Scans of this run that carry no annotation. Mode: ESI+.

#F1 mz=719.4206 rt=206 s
high (>50%): 719.414 / 716.434 / 716.932
mid (15-50%): 717.438 / 133.085 / 708.428
low (<15%): 710.905 / 393.211 / 525.288 / 707.925 / 710.392 / 481.264 / 569.314 / 305.157

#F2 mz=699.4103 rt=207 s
high (>50%): 696.898 / 697.400 / 697.902
mid (15-50%): 696.367 / 688.387 / 688.885
low (<15%): 133.084 / 382.217 / 481.265 / 695.424 / 380.206 / 689.393 / 177.112 / 305.148

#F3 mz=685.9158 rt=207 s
high (>50%): 685.908
mid (15-50%): 133.085
low (<15%): 177.111 / 677.912 / 199.095 / 481.258 / 678.395 / 195.123 / 677.393 / 525.285 / 349.177 / 261.132 / 134.088 / 305.158

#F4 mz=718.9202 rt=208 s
high (>50%): 718.917 / 716.435
mid (15-50%): 716.939 / 133.085
low (<15%): 181.046 / 707.926 / 710.403 / 708.410 / 239.144 / 673.256 / 717.384 / 437.228 / 261.131 / 711.416

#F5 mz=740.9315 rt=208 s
high (>50%): 740.926 / 738.951 / 738.447
mid (15-50%): 133.084 / 384.232 / 380.201 / 382.219 / 730.432 / 393.210
low (<15%): 437.234 / 177.113 / 349.188 / 732.911 / 525.286

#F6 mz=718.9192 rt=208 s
high (>50%): 718.914 / 716.435
mid (15-50%): 716.936 / 133.085
low (<15%): 710.400 / 707.921 / 708.420 / 349.183 / 137.059 / 481.263 / 710.901 / 261.131 / 708.925 / 525.287

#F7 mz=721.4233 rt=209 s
high (>50%): 718.912 / 719.412
mid (15-50%): 719.917
low (<15%): 718.382 / 710.399 / 710.899 / 133.085 / 362.252 / 349.183 / 711.401 / 717.434 / 481.263 / 525.285 / 717.943

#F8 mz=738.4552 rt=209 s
high (>50%): 738.448
mid (15-50%): 382.222 / 133.085 / 384.233 / 730.437
low (<15%): 437.248 / 696.864 / 569.313 / 393.213 / 732.414 / 380.205 / 525.285 / 729.930 / 287.147

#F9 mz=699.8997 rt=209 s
high (>50%): 699.904 / 697.397
mid (15-50%): 696.898 / 384.235 / 697.901 / 133.086 / 382.220
low (<15%): 698.397 / 697.247 / 688.394 / 261.128 / 383.224 / 698.250 / 481.259

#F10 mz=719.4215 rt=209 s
high (>50%): 719.417 / 716.939 / 716.436
mid (15-50%): 717.440 / 133.086 / 707.920
low (<15%): 708.424 / 710.399 / 393.209 / 437.234 / 481.262 / 710.896 / 525.285 / 177.110

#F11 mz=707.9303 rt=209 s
high (>50%): 707.921
low (<15%): 699.418 / 133.085 / 177.112 / 699.907 / 393.206 / 481.261 / 287.145 / 525.289 / 437.238 / 331.171 / 382.224 / 131.068 / 238.158

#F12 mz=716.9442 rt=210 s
high (>50%): 716.935
mid (15-50%): 133.085 / 707.918 / 481.259 / 708.426 / 181.046 / 437.235 / 710.403
low (<15%): 349.182 / 305.156 / 569.313 / 177.112 / 715.430 / 613.337

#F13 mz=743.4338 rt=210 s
high (>50%): 740.923 / 741.424
mid (15-50%): 741.926 / 740.397 / 382.220 / 384.231 / 732.414
low (<15%): 732.910 / 437.235 / 133.084 / 349.180 / 733.413 / 481.259 / 177.113

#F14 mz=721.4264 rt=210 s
high (>50%): 721.416 / 718.911
mid (15-50%): 719.413 / 719.911
low (<15%): 133.084 / 718.382 / 710.910 / 131.068 / 177.115 / 525.280 / 710.405 / 221.139 / 134.086 / 393.208

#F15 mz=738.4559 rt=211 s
high (>50%): 738.449
mid (15-50%): 133.084
low (<15%): 729.937 / 730.934 / 349.181 / 730.439 / 382.219 / 732.920 / 437.236 / 243.124 / 525.282 / 732.415 / 393.206 / 177.108

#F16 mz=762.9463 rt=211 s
high (>50%): 762.938 / 760.460
mid (15-50%): 760.961 / 133.085 / 305.154 / 481.265
low (<15%): 751.931 / 327.200 / 410.236 / 503.304 / 751.950 / 437.236 / 113.056 / 331.175

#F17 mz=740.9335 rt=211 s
high (>50%): 740.926
mid (15-50%): 738.447 / 738.950
low (<15%): 133.085 / 730.436 / 729.934 / 732.410 / 221.136 / 732.919 / 393.206 / 177.109 / 437.235 / 305.157 / 733.417

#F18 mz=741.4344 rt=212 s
high (>50%): 741.425 / 738.451
mid (15-50%): 738.951 / 133.085 / 739.445 / 481.260
low (<15%): 437.234 / 730.429 / 382.217 / 732.414 / 525.285 / 569.316 / 393.207 / 729.929

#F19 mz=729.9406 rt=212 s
high (>50%): 729.934
mid (15-50%): 133.087
low (<15%): 410.245 / 375.190 / 384.231 / 369.223 / 481.264 / 117.091 / 726.886 / 199.092 / 393.204 / 721.925 / 414.214 / 722.420

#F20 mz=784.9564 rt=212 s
high (>50%): 784.947 / 782.468
mid (15-50%): 782.974 / 133.085
low (<15%): 393.210 / 134.089 / 371.232 / 437.234 / 261.135 / 781.388 / 415.256 / 774.453 / 349.182 / 398.187

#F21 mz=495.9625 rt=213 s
high (>50%): 133.084 / 177.111 / 221.137 / 327.201
mid (15-50%): 239.144 / 283.173 / 371.227 / 309.195 / 415.249 / 357.865 / 137.057 / 459.276 / 155.067 / 131.068

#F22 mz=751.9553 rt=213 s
high (>50%): 751.948
mid (15-50%): 133.085
low (<15%): 743.429 / 481.261 / 177.108 / 525.281 / 384.231 / 748.934 / 134.087 / 327.198 / 350.191 / 163.071 / 376.207 / 137.058

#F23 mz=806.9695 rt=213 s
high (>50%): 806.963
mid (15-50%): 804.487 / 804.990 / 133.085
low (<15%): 765.898 / 525.290 / 305.155 / 384.236 / 481.263 / 306.161 / 437.243 / 569.321 / 349.183 / 419.229

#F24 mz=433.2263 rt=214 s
high (>50%): 307.167
mid (15-50%): 107.048 / 349.178 / 361.176 / 308.170 / 131.049
low (<15%): 187.111 / 145.065 / 239.087 / 379.186 / 121.063 / 173.093 / 133.062 / 147.081

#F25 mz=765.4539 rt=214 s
high (>50%): 765.444
mid (15-50%): 762.939 / 763.436 / 133.084 / 763.937
low (<15%): 177.109 / 400.192 / 178.110 / 525.287 / 283.175 / 410.250 / 762.396 / 157.082 / 481.259

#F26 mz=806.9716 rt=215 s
high (>50%): 806.960 / 804.489 / 804.990
mid (15-50%): 133.085
low (<15%): 798.952 / 375.197 / 569.314 / 349.185 / 305.153 / 419.228 / 481.262 / 157.084 / 525.285 / 177.111

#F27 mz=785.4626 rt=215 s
high (>50%): 782.974 / 782.470 / 783.477
mid (15-50%): 133.084 / 177.111 / 481.256 / 365.135 / 393.203 / 327.202 / 287.146 / 657.358 / 131.070 / 773.966 / 366.138

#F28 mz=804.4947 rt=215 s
high (>50%): 804.487
mid (15-50%): 133.085
low (<15%): 481.258 / 613.337 / 177.110 / 525.285 / 217.107 / 569.314 / 657.356 / 798.957 / 795.970 / 393.209 / 482.254 / 437.233

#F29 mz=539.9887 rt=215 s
high (>50%): 539.983 / 538.305 / 531.309 / 133.084
mid (15-50%): 537.327 / 536.659 / 530.983 / 532.968 / 283.169 / 537.956 / 437.231 / 536.989 / 533.308 / 532.635

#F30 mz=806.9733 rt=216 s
high (>50%): 806.962 / 804.488
mid (15-50%): 804.989 / 133.084
low (<15%): 525.291 / 349.179 / 481.261 / 795.977 / 221.134 / 134.087 / 305.159 / 804.780 / 437.240 / 613.339

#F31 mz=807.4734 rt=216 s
high (>50%): 807.467 / 804.992
mid (15-50%): 804.488 / 133.085 / 805.488 / 481.263
low (<15%): 525.289 / 393.207 / 177.111 / 795.965 / 134.089 / 305.162 / 437.232 / 349.179

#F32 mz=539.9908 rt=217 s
high (>50%): 539.985
mid (15-50%): 133.085 / 538.313 / 177.111
low (<15%): 503.302 / 536.995 / 536.662 / 537.337 / 537.309 / 221.140 / 415.251 / 283.175 / 393.212 / 459.280

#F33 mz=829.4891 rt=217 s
high (>50%): 826.502 / 829.481 / 827.504
mid (15-50%): 827.006 / 133.084 / 613.332 / 177.111 / 818.500 / 134.086 / 481.258
low (<15%): 305.157 / 817.988 / 507.281 / 657.376

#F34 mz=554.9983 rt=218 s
high (>50%): 554.994 / 552.990
mid (15-50%): 177.111 / 547.307 / 133.086 / 553.334 / 327.201 / 552.636 / 551.329 / 553.303 / 552.001 / 539.978 / 195.124 / 415.253

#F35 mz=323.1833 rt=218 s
high (>50%): 323.182
mid (15-50%): 215.178 / 233.185 / 285.275 / 249.185
low (<15%): 308.219 / 205.189 / 254.178 / 121.098 / 321.163 / 250.187 / 262.208 / 139.071 / 123.113

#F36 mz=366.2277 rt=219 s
high (>50%): 366.222
mid (15-50%): 348.214 / 364.208
low (<15%): 349.215 / 291.190 / 105.067 / 278.327 / 110.070 / 135.121 / 332.224 / 101.061 / 142.077 / 167.066 / 202.135

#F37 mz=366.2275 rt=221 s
high (>50%): 366.225 / 364.208
mid (15-50%): 364.246 / 249.144 / 311.223 / 349.219
low (<15%): 225.108 / 151.076 / 307.164 / 193.122 / 203.108 / 252.168 / 320.064 / 335.097

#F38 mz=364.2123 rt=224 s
high (>50%): 364.209
low (<15%): 346.199 / 348.207 / 289.176 / 167.071 / 99.043 / 322.188 / 149.139 / 242.130 / 121.102 / 179.040 / 267.150 / 144.106 / 181.162

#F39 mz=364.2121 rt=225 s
high (>50%): 364.209
low (<15%): 348.218 / 276.152 / 330.095 / 347.194 / 346.203 / 339.137 / 283.177 / 362.120 / 305.244 / 179.144 / 221.065 / 207.166 / 233.203

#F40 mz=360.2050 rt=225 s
high (>50%): 303.178 / 254.174 / 163.074 / 223.170 / 121.098
mid (15-50%): 314.197 / 285.169 / 265.180 / 231.175 / 322.201 / 215.175 / 308.224 / 326.234 / 342.187

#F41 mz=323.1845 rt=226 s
high (>50%): 323.182
low (<15%): 285.276 / 251.200 / 303.290 / 215.178 / 213.160 / 233.192 / 321.167 / 231.172 / 123.115 / 145.100 / 119.082 / 147.109 / 161.129

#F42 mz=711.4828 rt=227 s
high (>50%): 366.224 / 368.241
mid (15-50%): 367.226
low (<15%): 369.244 / 370.248 / 291.187 / 346.254 / 322.223 / 262.141 / 328.247 / 241.054 / 252.121 / 391.236 / 349.174

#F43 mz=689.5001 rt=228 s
high (>50%): 346.257 / 328.248
mid (15-50%): 344.241 / 326.233 / 347.259 / 310.239 / 327.232 / 240.159 / 308.220
low (<15%): 365.126 / 366.225 / 241.166 / 95.085 / 329.255

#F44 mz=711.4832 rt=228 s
high (>50%): 366.223 / 368.239
mid (15-50%): 369.242 / 367.223
low (<15%): 177.109 / 133.087 / 329.249 / 326.232 / 364.208 / 365.215 / 467.034 / 270.178 / 105.070 / 380.207

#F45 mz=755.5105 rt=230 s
high (>50%): 412.266 / 366.223
mid (15-50%): 413.268 / 367.228
low (<15%): 368.237 / 337.237 / 95.084 / 414.263 / 411.249 / 338.233 / 344.240 / 390.272 / 327.239 / 298.110

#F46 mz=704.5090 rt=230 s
high (>50%): 366.223 / 344.241 / 326.231
mid (15-50%): 345.250
low (<15%): 327.232 / 364.206 / 109.099 / 215.181 / 251.203 / 291.191 / 365.141 / 363.184 / 131.086 / 234.203

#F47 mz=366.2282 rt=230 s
high (>50%): 366.223
mid (15-50%): 364.208
low (<15%): 348.213 / 291.189 / 337.100 / 309.204 / 301.217 / 195.109 / 137.093 / 165.093 / 269.140 / 289.173 / 322.234 / 364.100

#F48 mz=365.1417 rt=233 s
high (>50%): 363.179 / 348.214 / 295.168 / 141.970 / 273.108
mid (15-50%): 107.039 / 248.059 / 260.127 / 127.106 / 257.188 / 267.108 / 269.146 / 275.204 / 149.096

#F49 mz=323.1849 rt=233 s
high (>50%): 323.181
low (<15%): 251.198 / 285.276 / 147.118 / 249.180 / 280.225 / 182.121 / 121.100 / 165.125 / 135.115 / 209.197 / 213.157 / 233.189 / 215.180

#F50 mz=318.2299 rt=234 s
high (>50%): 283.188 / 265.179
mid (15-50%): 247.168 / 284.192 / 173.130
low (<15%): 191.142 / 229.152 / 248.180 / 316.146 / 266.181 / 163.109 / 249.185 / 105.073 / 267.191

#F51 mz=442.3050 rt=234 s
high (>50%): 442.300
mid (15-50%): 103.076 / 147.101
low (<15%): 148.105 / 425.282 / 427.279 / 131.112 / 117.089 / 104.077 / 205.140 / 125.094 / 276.102 / 415.908 / 279.187

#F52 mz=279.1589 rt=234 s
high (>50%): 279.156
low (<15%): 93.071 / 196.078 / 215.177 / 261.158 / 99.080 / 106.034 / 135.087 / 215.931 / 239.129 / 241.097 / 179.001 / 138.103 / 243.160

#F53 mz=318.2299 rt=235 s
high (>50%): 283.191 / 265.178
mid (15-50%): 247.170 / 284.192 / 173.134
low (<15%): 191.143 / 201.160 / 149.061 / 249.184 / 193.120 / 210.154 / 219.175 / 267.193 / 135.082

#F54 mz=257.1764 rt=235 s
high (>50%): 163.074
mid (15-50%): 105.032 / 221.152 / 164.078 / 239.163 / 175.147 / 222.154
low (<15%): 193.157 / 212.201 / 179.142 / 109.100 / 240.170 / 94.042 / 91.053

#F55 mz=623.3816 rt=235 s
high (>50%): 323.180
mid (15-50%): 324.182 / 325.186
low (<15%): 279.154 / 365.136 / 531.290 / 621.382 / 159.120 / 609.113 / 163.079 / 606.696 / 105.066 / 177.106 / 217.074

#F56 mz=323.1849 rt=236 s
high (>50%): 323.181
mid (15-50%): 251.198
low (<15%): 285.278 / 109.100 / 280.226 / 267.274 / 305.175 / 215.176 / 143.083 / 231.164 / 242.163 / 280.264 / 117.093 / 249.173

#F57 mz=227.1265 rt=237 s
high (>50%): 227.124
mid (15-50%): 109.101
low (<15%): 149.057 / 149.094 / 151.107 / 121.102 / 123.076 / 189.130 / 161.999 / 162.972 / 113.983 / 149.020 / 165.093 / 175.048

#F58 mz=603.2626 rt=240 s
high (>50%): 365.133
mid (15-50%): 366.143 / 261.109 / 105.033
low (<15%): 367.136 / 601.293 / 239.055 / 204.988 / 310.182 / 363.204 / 364.205 / 216.158 / 599.182 / 163.071

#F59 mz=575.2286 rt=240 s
high (>50%): 337.103
mid (15-50%): 261.106
low (<15%): 338.118 / 262.115 / 431.132 / 149.132 / 322.080 / 181.044 / 561.376 / 358.079 / 573.519 / 432.156 / 445.211 / 564.702

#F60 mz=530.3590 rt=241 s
high (>50%): 103.073 / 147.098
mid (15-50%): 528.332 / 133.083 / 388.221 / 293.173 / 181.089 / 191.107 / 263.142 / 167.066 / 193.088 / 430.232 / 476.283 / 153.088

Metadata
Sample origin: Homo sapiens
Instrument: maXis
Material: skin swab
Project: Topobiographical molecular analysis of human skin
